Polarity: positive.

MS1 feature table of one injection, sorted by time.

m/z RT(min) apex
101.068 12.05 1.1e1
113.964 12.07 4.6e1
241.890 12.07 1.6e1
187.964 12.07 6.1e0
397.331 12.08 1.4e1
125.971 12.08 1.0e1
124.954 12.08 9.1e0
151.099 12.08 6.1e0
336.291 12.09 4.1e1
130.965 12.09 2.0e1
441.364 12.09 1.8e1
459.320 12.09 1.4e1
349.294 12.09 1.3e1
410.350 12.10 5.0e1
101.072 12.11 1.3e1
313.237 12.12 3.2e1
416.305 12.12 6.1e0
158.002 12.13 1.6e1
616.458 12.13 6.1e0
156.993 12.13 1.1e1
597.303 12.14 2.5e1
350.313 12.14 1.0e1
438.378 12.14 8.2e0
110.516 12.14 8.1e0
201.969 12.14 6.1e0
597.294 12.15 2.5e1
169.986 12.15 8.1e0
296.148 12.15 7.1e0
284.912 12.15 6.1e0
144.983 12.16 1.0e1
141.960 12.17 4.4e1
184.989 12.18 3.6e1
130.008 12.18 1.3e1
277.182 12.19 2.9e1
100.011 12.19 1.2e1
128.952 12.20 2.6e1
113.016 12.20 2.5e1
357.263 12.20 1.1e1
114.011 12.20 8.1e0
165.990 12.21 1.9e1
336.309 12.21 1.4e1
158.006 12.22 1.8e1
165.984 12.22 1.5e1
115.965 12.23 2.8e1
484.382 12.23 1.0e1
113.967 12.24 3.6e1
371.274 12.24 2.3e1
182.971 12.25 2.6e1
349.295 12.25 1.7e1
242.884 12.25 7.1e0
125.963 12.26 1.0e1
379.299 12.26 7.9e0
138.971 12.26 5.8e0
156.992 12.27 1.3e1
366.318 12.27 8.1e0
102.012 12.29 7.1e0
112.960 12.30 1.2e1
100.012 12.30 1.5e1
159.965 12.31 8.1e0
117.959 12.32 1.5e1
454.375 12.32 8.1e0
101.008 12.32 8.0e0
102.009 12.35 7.8e0
184.984 12.36 3.8e1
140.997 12.36 2.2e1
137.967 12.37 1.4e1
254.906 12.37 6.1e0
335.261 12.38 2.9e1
112.518 12.38 2.5e1
357.258 12.38 9.1e0
114.013 12.38 8.1e0
183.965 12.38 6.1e0
241.888 12.39 2.0e1
130.008 12.39 1.2e1
145.954 12.40 1.6e1
415.304 12.40 1.6e1
101.068 12.40 1.2e1
101.509 12.41 1.0e1
113.964 12.41 4.1e1
139.024 12.41 9.1e0
410.359 12.41 6.1e0
115.966 12.42 3.0e1
143.960 12.43 3.5e1
117.962 12.43 1.2e1
178.988 12.43 9.1e0
169.974 12.43 6.1e0
182.963 12.44 2.4e1
130.964 12.44 1.4e1
512.400 12.44 7.1e0
357.286 12.46 6.9e0
101.009 12.46 6.1e0
410.368 12.46 6.1e0
144.984 12.48 1.2e1
184.985 12.49 3.9e1
141.958 12.50 3.7e1
165.987 12.50 1.7e1
100.008 12.50 9.8e0
556.432 12.51 1.2e1
241.883 12.52 2.1e1
125.961 12.52 6.1e0
